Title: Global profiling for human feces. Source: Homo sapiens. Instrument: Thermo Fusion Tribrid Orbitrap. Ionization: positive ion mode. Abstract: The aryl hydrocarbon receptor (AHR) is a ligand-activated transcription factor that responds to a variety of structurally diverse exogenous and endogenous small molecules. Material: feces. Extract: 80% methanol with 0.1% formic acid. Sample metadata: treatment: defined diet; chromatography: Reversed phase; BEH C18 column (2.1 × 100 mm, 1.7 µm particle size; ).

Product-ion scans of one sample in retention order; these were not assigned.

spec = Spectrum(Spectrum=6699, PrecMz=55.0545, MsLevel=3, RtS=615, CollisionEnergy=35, peak_mz=np.array([50.7206]), abundance=np.array([1.000]))

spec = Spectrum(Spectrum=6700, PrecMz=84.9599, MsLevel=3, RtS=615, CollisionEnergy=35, peak_mz=np.array([56.9654,70.0254]), abundance=np.array([1.000,0.326]))

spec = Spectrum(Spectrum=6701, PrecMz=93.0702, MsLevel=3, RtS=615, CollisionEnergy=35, peak_mz=np.array([54.3687,54.8899,55.0041,56.0733,58.3133,59.1034,59.1926,59.5224,64.2780,66.1574,68.6240,69.9660,73.7387,75.7437,77.0393,83.1685,84.9637,85.2172,85.2802,89.4196,89.4764,91.0227]), abundance=np.array([0.796,0.719,0.834,0.776,0.803,0.733,0.778,0.808,0.819,0.844,0.816,0.730,0.718,0.729,1.000,0.854,0.766,0.784,0.976,0.833,0.755,0.743]))

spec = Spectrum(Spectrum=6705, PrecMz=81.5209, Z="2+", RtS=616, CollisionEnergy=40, peak_mz=np.array([53.0389,56.9651,58.5049,60.4841,62.5761,66.0227,67.5102,70.0130,79.0180,79.0544,83.2706]), abundance=np.array([0.132,1.000,0.405,0.026,0.023,0.030,0.217,0.078,0.036,0.130,0.028]))

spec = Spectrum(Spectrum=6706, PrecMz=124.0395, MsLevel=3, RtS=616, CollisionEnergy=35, peak_mz=np.array([71.5922,78.0343,80.0497,96.0450,124.0394]), abundance=np.array([0.069,0.270,0.556,0.189,1.000]))

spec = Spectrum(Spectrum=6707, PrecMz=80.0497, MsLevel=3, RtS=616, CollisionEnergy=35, peak_mz=np.array([53.0387,62.8286,80.0497]), abundance=np.array([0.185,0.026,1.000]))

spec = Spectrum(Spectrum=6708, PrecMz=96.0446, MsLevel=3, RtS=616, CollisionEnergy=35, peak_mz=np.array([68.0500,78.0339,93.0218,96.0446]), abundance=np.array([0.114,0.173,0.050,1.000]))

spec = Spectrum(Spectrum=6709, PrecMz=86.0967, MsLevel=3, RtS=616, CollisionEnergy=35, peak_mz=np.array([51.2336,69.0703,71.4339,86.0964]), abundance=np.array([0.202,0.254,0.184,1.000]))

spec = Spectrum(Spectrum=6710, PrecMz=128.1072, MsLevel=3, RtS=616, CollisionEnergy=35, peak_mz=np.array([51.9680,53.0790,53.5436,53.6645,58.3966,60.9534,64.2947,67.0665,67.5752,69.6266,73.4075,75.1032,75.7515,80.5125,81.6507,82.3512,83.3090,88.7213,97.2082,100.7493,101.6622,105.8907]), abundance=np.array([0.705,0.791,0.979,1.000,0.802,0.755,0.940,0.821,0.834,0.821,0.913,0.792,0.899,0.913,0.818,0.809,0.852,0.804,0.891,0.871,0.911,0.821]))

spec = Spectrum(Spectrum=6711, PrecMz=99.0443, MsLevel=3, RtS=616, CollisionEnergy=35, peak_mz=np.array([86.0233,92.9042]), abundance=np.array([0.906,1.000]))

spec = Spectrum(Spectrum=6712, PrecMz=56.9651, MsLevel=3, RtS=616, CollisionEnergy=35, peak_mz=np.array([53.7570,56.9651]), abundance=np.array([0.200,1.000]))

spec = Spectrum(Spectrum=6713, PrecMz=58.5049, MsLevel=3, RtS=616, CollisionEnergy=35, peak_mz=np.array([50.5642,50.7417,51.6838,52.2198,55.0237,56.6440]), abundance=np.array([0.890,0.854,1.000,0.865,0.737,0.788]))

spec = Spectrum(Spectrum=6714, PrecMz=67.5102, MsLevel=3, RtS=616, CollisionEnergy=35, peak_mz=np.array([51.4364,55.2286,65.7524]), abundance=np.array([0.687,0.705,1.000]))

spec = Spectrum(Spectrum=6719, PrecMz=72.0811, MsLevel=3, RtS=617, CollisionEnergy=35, peak_mz=np.array([55.0546,56.0498,57.0576,70.0651,72.0809]), abundance=np.array([0.346,0.177,0.304,0.173,1.000]))

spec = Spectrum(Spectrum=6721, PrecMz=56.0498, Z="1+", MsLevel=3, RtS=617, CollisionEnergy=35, peak_mz=np.array([50.7991,51.0027,51.3881,51.5210,52.2034,52.2487,52.5050,53.6683,53.9676]), abundance=np.array([0.745,1.000,0.876,0.790,0.809,0.958,0.966,0.868,0.708]))

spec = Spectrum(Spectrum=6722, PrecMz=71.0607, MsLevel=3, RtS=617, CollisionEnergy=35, peak_mz=np.array([55.0294,56.0372,71.0609]), abundance=np.array([0.572,0.468,1.000]))

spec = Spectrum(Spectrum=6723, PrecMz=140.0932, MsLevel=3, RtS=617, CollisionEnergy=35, peak_mz=np.array([70.0404,102.4959,126.5822,140.0932]), abundance=np.array([0.551,0.623,0.514,1.000]))

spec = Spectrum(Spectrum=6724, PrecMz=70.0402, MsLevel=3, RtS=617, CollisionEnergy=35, peak_mz=np.array([50.1164,50.9472,52.2045,54.0424,55.6862,58.5883,61.3207,62.8116,63.0045,64.2328]), abundance=np.array([0.810,0.698,0.755,0.834,0.948,0.961,0.867,0.784,0.934,1.000]))

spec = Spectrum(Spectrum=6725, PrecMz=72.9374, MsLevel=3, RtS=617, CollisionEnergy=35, peak_mz=np.array([54.3164,72.9376]), abundance=np.array([0.877,1.000]))

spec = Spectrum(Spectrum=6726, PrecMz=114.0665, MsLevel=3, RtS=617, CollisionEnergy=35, peak_mz=np.array([66.3423,77.8461]), abundance=np.array([0.947,1.000]))

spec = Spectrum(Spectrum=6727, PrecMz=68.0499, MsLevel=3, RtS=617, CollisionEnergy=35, peak_mz=np.array([51.7195]), abundance=np.array([1.000]))

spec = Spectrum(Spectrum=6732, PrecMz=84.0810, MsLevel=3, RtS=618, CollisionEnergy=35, peak_mz=np.array([55.0546,56.0497,62.0795,82.0657,84.0809]), abundance=np.array([0.096,0.445,0.028,0.067,1.000]))

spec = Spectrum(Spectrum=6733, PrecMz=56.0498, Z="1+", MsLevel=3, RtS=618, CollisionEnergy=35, peak_mz=np.array([52.4240]), abundance=np.array([1.000]))

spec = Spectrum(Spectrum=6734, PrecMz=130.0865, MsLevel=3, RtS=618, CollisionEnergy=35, peak_mz=np.array([57.4939,81.8547,92.2393,118.8410]), abundance=np.array([0.828,0.998,0.895,1.000]))

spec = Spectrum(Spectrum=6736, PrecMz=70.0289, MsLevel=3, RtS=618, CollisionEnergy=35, peak_mz=np.array([50.6124,52.1048,52.5520,54.7733,55.1425,57.3947,57.4208,58.1858,58.9288,61.5333,62.1548,62.5249,64.0455,64.3455,68.2214,70.0287]), abundance=np.array([0.799,0.936,0.785,0.811,0.784,0.843,1.000,0.876,0.875,0.857,0.790,0.734,0.748,0.770,0.717,0.874]))

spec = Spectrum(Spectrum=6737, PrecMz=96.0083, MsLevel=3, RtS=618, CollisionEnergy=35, peak_mz=np.array([59.0442,64.7461,96.0086]), abundance=np.array([1.000,0.690,0.812]))

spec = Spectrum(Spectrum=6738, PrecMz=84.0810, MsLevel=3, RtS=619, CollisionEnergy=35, peak_mz=np.array([50.9018,53.5131,58.1644,60.3969,62.3778,63.8780,64.3649,64.5960,66.6186,66.9349,68.3672,73.9441,82.1555]), abundance=np.array([0.674,0.652,0.708,0.823,0.708,0.712,0.750,0.726,1.000,0.748,0.676,0.722,0.739]))

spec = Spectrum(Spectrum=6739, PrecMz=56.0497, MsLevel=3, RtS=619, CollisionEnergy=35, peak_mz=np.array([52.0323,52.0924,53.7222]), abundance=np.array([0.790,1.000,0.802]))

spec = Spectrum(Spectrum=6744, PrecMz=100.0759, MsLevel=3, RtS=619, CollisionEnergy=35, peak_mz=np.array([56.0500,78.0025,100.0762]), abundance=np.array([0.389,0.149,1.000]))

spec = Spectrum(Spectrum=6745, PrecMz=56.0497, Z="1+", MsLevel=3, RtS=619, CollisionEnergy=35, peak_mz=np.array([50.1657,50.2196,51.1233,52.4301,54.4016]), abundance=np.array([0.939,0.799,1.000,0.880,0.811]))

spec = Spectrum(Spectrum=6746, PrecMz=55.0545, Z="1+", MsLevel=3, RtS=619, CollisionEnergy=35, peak_mz=np.array([51.4775,51.6893,51.7936,51.8069,52.2132,52.9937,53.1410]), abundance=np.array([0.770,0.943,0.879,0.869,1.000,0.927,0.938]))

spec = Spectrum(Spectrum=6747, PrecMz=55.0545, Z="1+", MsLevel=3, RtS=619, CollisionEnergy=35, peak_mz=np.array([50.7913,51.7956,51.8013,52.4004]), abundance=np.array([0.891,0.983,1.000,0.982]))

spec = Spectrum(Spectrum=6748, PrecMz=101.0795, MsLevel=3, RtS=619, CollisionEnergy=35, peak_mz=np.array([50.0572,52.5593,59.9703,60.0364,62.4761,63.9061,64.4942,65.7312,66.8581,68.7759,70.5154,71.1784,72.2156,79.2575,81.7841,86.2980,87.1596,98.8714]), abundance=np.array([0.500,0.556,0.603,0.619,0.598,0.541,0.625,0.522,0.545,0.643,0.551,0.593,0.504,0.739,0.590,0.613,0.618,1.000]))

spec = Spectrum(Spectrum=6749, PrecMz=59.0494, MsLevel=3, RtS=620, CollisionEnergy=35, peak_mz=np.array([53.9800,54.0072,54.4799,56.1322,57.3850]), abundance=np.array([0.742,0.750,1.000,0.812,0.952]))

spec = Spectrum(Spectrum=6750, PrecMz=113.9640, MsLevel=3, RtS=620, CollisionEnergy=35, peak_mz=np.array([58.2551,72.9373,84.6067]), abundance=np.array([0.166,1.000,0.171]))

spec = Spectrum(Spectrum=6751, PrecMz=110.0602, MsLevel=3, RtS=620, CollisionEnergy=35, peak_mz=np.array([79.6171,110.0603]), abundance=np.array([0.348,1.000]))

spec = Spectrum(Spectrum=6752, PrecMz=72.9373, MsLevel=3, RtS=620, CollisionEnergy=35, peak_mz=np.array([50.1966,51.4825,51.7309,52.3838,53.7155,55.3558,55.5009,55.9351,56.7971,58.0206,59.3400,63.2700,64.5283,72.9376]), abundance=np.array([0.222,0.245,0.221,0.210,0.205,0.268,0.208,0.302,0.220,0.202,0.180,0.211,0.217,1.000]))

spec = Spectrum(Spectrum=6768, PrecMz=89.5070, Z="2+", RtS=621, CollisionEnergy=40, peak_mz=np.array([51.7440,53.3137,55.3696,55.9346,56.9405,59.5644,72.0448,72.0810,72.9374,77.9991,78.7531,82.4189,87.0042,99.9484,113.9640,117.7373,144.0940,144.2192,178.2829]), abundance=np.array([0.077,0.074,0.083,0.183,0.074,0.069,0.158,0.216,1.000,0.180,0.088,0.081,0.132,0.132,0.826,0.073,0.082,0.090,0.147]))

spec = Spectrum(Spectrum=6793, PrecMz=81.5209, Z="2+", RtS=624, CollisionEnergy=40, peak_mz=np.array([53.0389,53.6403,56.9651,58.5049,58.6585,61.0077,61.0512,61.6714,67.5102,70.0132,76.6704,79.0180,79.0545,95.0500]), abundance=np.array([0.109,0.024,1.000,0.477,0.025,0.029,0.026,0.023,0.225,0.040,0.023,0.044,0.089,0.024]))

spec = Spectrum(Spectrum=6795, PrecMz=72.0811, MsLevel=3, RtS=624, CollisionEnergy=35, peak_mz=np.array([55.0545,57.0577,70.0654,72.0810]), abundance=np.array([0.358,0.424,0.175,1.000]))

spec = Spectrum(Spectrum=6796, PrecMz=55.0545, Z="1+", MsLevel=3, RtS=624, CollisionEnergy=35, peak_mz=np.array([52.2694]), abundance=np.array([1.000]))

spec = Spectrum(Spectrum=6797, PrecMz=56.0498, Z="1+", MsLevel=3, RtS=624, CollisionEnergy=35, peak_mz=np.array([51.9197,54.1015,56.0499]), abundance=np.array([0.770,0.915,1.000]))

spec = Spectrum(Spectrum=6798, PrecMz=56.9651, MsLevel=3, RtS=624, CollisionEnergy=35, peak_mz=np.array([50.6091,50.7346,50.9019,51.0847,52.1869,54.7479,56.9652]), abundance=np.array([0.130,0.146,0.125,0.120,0.124,0.126,1.000]))

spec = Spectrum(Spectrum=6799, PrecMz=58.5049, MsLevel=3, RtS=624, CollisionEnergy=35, peak_mz=np.array([50.2871,51.2158,51.7512,51.8505,53.9027,54.7629,55.4868]), abundance=np.array([0.999,1.000,0.824,0.878,0.825,0.939,0.842]))

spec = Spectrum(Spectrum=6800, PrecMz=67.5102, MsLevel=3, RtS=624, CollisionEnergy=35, peak_mz=np.array([50.8624,51.1279,52.7283,53.5550,53.6867,54.8703,56.0340,58.2784,59.4303,60.1123,65.2351,65.8448]), abundance=np.array([1.000,0.776,0.808,0.775,0.645,0.865,0.773,0.803,0.722,0.738,0.965,0.776]))

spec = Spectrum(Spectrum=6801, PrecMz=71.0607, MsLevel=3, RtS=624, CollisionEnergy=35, peak_mz=np.array([55.0293,71.0608]), abundance=np.array([0.509,1.000]))

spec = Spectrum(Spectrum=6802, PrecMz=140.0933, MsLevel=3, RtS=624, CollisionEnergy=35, peak_mz=np.array([54.6109,57.8424,58.0423,61.8871,65.2610,69.3418,72.0175,72.7295,81.5662,88.1152,93.9708,97.4961,99.6780,112.3369,114.1042,116.7551,122.2687,129.6926,134.2898,137.4149,137.6924,140.0924]), abundance=np.array([0.900,0.884,0.855,0.876,0.846,0.848,0.834,0.907,0.864,0.817,0.956,0.823,0.837,0.994,0.834,0.814,1.000,0.810,0.952,0.842,0.875,0.984]))

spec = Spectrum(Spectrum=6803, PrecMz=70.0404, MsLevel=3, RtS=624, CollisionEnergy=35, peak_mz=np.array([54.2517,54.7794,58.6703,58.8904,59.2057,61.0867,61.2066,61.9397,63.0510,63.7924,64.4516,64.5228]), abundance=np.array([0.938,0.969,0.975,0.893,0.779,0.812,0.747,0.923,0.883,1.000,0.862,0.980]))

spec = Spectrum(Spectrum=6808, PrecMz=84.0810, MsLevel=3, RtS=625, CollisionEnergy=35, peak_mz=np.array([55.0545,56.0497,67.0548,82.0657,84.0810]), abundance=np.array([0.075,0.465,0.029,0.092,1.000]))

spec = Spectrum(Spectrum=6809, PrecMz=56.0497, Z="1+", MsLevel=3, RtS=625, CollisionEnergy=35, peak_mz=np.array([50.7158,50.8025]), abundance=np.array([0.928,1.000]))

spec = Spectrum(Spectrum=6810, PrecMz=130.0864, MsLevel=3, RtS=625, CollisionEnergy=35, peak_mz=np.array([80.8046]), abundance=np.array([1.000]))

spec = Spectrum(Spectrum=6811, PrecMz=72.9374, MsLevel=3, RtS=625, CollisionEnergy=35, peak_mz=np.array([64.8930,66.7523,72.9375]), abundance=np.array([0.688,0.612,1.000]))

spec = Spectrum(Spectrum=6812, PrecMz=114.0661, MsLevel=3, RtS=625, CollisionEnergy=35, peak_mz=np.array([53.9920,62.3639]), abundance=np.array([0.984,1.000]))

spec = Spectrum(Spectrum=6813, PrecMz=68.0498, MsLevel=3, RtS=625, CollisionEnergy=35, peak_mz=np.array([51.7442,51.8951,52.3752,54.8717,56.4237,58.3948,64.0098,65.3700]), abundance=np.array([0.787,0.823,0.712,0.875,1.000,0.816,0.757,0.823]))

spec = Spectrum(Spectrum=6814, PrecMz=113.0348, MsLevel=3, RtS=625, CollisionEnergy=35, peak_mz=np.array([54.7977,55.1430,87.2786]), abundance=np.array([0.956,0.880,1.000]))

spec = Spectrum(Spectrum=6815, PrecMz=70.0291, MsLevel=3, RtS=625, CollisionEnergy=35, peak_mz=np.array([70.0292]), abundance=np.array([1.000]))

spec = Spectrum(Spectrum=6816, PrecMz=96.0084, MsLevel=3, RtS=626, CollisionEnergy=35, peak_mz=np.array([53.5017,54.0042,56.6440,57.0297,58.4597,58.5780,58.8499,69.1969,71.1123,71.9540,76.5742,80.0376,80.0487,87.4482,88.6034,89.2242]), abundance=np.array([0.928,0.849,0.732,0.966,0.849,0.798,0.961,0.825,0.935,0.886,0.880,0.937,0.909,1.000,0.752,0.807]))

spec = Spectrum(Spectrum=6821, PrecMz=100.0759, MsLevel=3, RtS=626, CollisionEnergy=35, peak_mz=np.array([56.0499,100.0756]), abundance=np.array([0.496,1.000]))

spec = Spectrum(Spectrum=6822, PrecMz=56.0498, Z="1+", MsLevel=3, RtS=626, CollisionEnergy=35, peak_mz=np.array([56.0499]), abundance=np.array([1.000]))

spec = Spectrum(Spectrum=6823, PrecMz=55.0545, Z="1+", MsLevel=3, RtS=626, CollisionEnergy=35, peak_mz=np.array([52.0027,52.8058]), abundance=np.array([0.959,1.000]))

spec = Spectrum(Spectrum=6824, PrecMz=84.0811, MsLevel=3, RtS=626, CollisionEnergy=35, peak_mz=np.array([80.7412,81.5618]), abundance=np.array([0.944,1.000]))

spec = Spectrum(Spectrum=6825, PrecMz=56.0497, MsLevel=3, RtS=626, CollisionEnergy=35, peak_mz=np.array([50.4203,51.3296,51.7564,52.2200,54.0507,54.1542]), abundance=np.array([0.906,0.963,0.948,0.927,0.914,1.000]))

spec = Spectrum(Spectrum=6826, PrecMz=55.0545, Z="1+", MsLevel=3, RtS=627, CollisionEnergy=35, peak_mz=np.array([50.2883,51.5431,52.3774]), abundance=np.array([0.726,1.000,0.793]))
